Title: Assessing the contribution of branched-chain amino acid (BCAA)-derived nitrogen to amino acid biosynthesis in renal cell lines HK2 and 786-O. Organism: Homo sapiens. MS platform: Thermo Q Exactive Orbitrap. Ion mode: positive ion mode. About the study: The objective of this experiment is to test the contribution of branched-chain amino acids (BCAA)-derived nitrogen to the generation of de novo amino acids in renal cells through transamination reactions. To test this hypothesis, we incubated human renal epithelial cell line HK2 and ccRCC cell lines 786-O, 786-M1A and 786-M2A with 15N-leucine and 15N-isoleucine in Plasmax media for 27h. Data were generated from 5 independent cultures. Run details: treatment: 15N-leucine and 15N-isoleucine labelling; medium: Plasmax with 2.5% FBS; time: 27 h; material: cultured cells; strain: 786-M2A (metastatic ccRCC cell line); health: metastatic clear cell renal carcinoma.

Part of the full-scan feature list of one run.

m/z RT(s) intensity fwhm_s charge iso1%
170.059 307 2.0e5 20 - -
475.131 307 1.7e5 18 - -
218.091 307 1.4e5 15 - -
531.096 307 9.8e4 13 - -
213.123 308 5.5e5 83 - -
289.053 308 3.2e5 28 - -
533.093 308 1.0e5 16 - -
158.083 308 9.5e4 15 - -
223.096 310 1.4e5 83 - -
104.107 310 1.3e5 22 - -
205.066 310 1.1e5 19 - -
430.070 310 8.6e4 30 - -
256.165 312 1.9e5 95 - -
207.158 312 1.8e5 97 - -
139.050 313 1.8e5 10 - -
180.044 315 1.7e5 104 - -
142.086 315 1.1e5 45 - -
143.081 315 1.1e5 70 - -
132.102 316 6.8e5 22 - -
170.117 316 1.7e5 65 - -
182.048 316 9.3e4 22 - -
88.075 317 6.6e5 25 - -
98.984 317 6.4e5 23 - -
127.050 317 1.5e5 39 - -
88.050 317 9.7e4 68 - -
129.077 317 9.4e4 30 - -
217.068 319 4.0e5 19 - -
280.164 319 2.2e5 94 - -
200.200 319 9.1e4 64 - -
112.050 320 3.0e5 20 - -
309.202 320 2.9e5 27 - -
266.074 320 2.3e5 18 - -
129.102 320 2.0e5 29 - -
122.081 320 1.7e5 51 - -
205.118 320 1.1e5 20 - -
350.986 320 9.4e4 25 - -
105.953 324 1.5e5 70 - -
348.989 324 9.1e4 37 - -
103.955 325 2.8e5 80 - -
168.946 325 1.4e5 32 - -
274.909 325 1.1e5 25 - -
144.927 325 1.0e5 36 - -
145.097 325 1.0e5 65 - -
142.154 325 8.8e4 9 - -
147.983 326 1.9e5 97 - -
142.153 326 1.0e5 18 - -
277.198 327 1.1e5 87 - -
270.180 327 9.7e4 61 - -
172.133 327 9.6e4 76 - -
142.165 329 1.1e5 18 - -
128.143 330 8.9e5 6 - -
333.188 330 9.9e4 66 - -
148.096 333 4.6e5 32 - -
158.081 333 1.4e5 87 - -
388.226 334 1.4e5 100 - -
98.984 335 5.8e5 15 - -
306.253 335 9.4e4 55 - -
236.149 335 8.5e4 48 - -
310.234 336 3.5e5 137 - -
173.092 336 2.6e5 53 - -
304.299 336 2.0e5 6 - -
527.433 336 8.4e4 62 - -
127.139 338 1.1e6 5 - -
157.169 338 5.1e5 74 - -
118.098 338 9.2e4 11 - -
88.075 339 6.5e5 18 - -
137.079 339 1.1e5 81 - -
203.052 339 1.0e5 15 - -
184.081 339 8.3e4 64 - -
257.073 340 2.3e5 19 - -
193.094 340 2.2e5 93 - -
118.081 340 1.8e5 15 - -
174.038 340 1.4e5 16 - -
203.138 341 2.6e5 27 - -
166.097 341 2.4e5 155 - -
202.042 341 1.3e5 16 - -
210.092 341 1.3e5 14 - -
261.144 341 1.1e5 13 - -
245.149 341 9.3e4 54 - -
212.080 341 8.7e4 11 - -
126.130 343 3.2e5 5 - -
155.106 343 1.1e5 79 - -
159.065 343 9.8e4 39 - -
329.173 343 8.8e4 10 - -
206.146 343 8.8e4 15 - -
162.050 344 2.2e5 18 - -
198.112 344 1.3e5 73 - -
268.153 344 1.0e5 34 - -
150.037 344 8.9e4 16 - -
116.070 345 7.0e5 6 - -
400.243 345 2.2e5 93 - -
448.080 345 8.9e4 11 - -
126.131 346 4.0e5 18 - -
130.086 346 3.6e5 61 - -
444.086 346 2.9e5 23 - -
168.166 346 1.4e5 16 - -
79.021 346 9.8e4 29 - -
179.127 346 8.8e4 24 - -
446.083 348 2.1e5 21 - -
126.144 348 1.7e5 16 - -
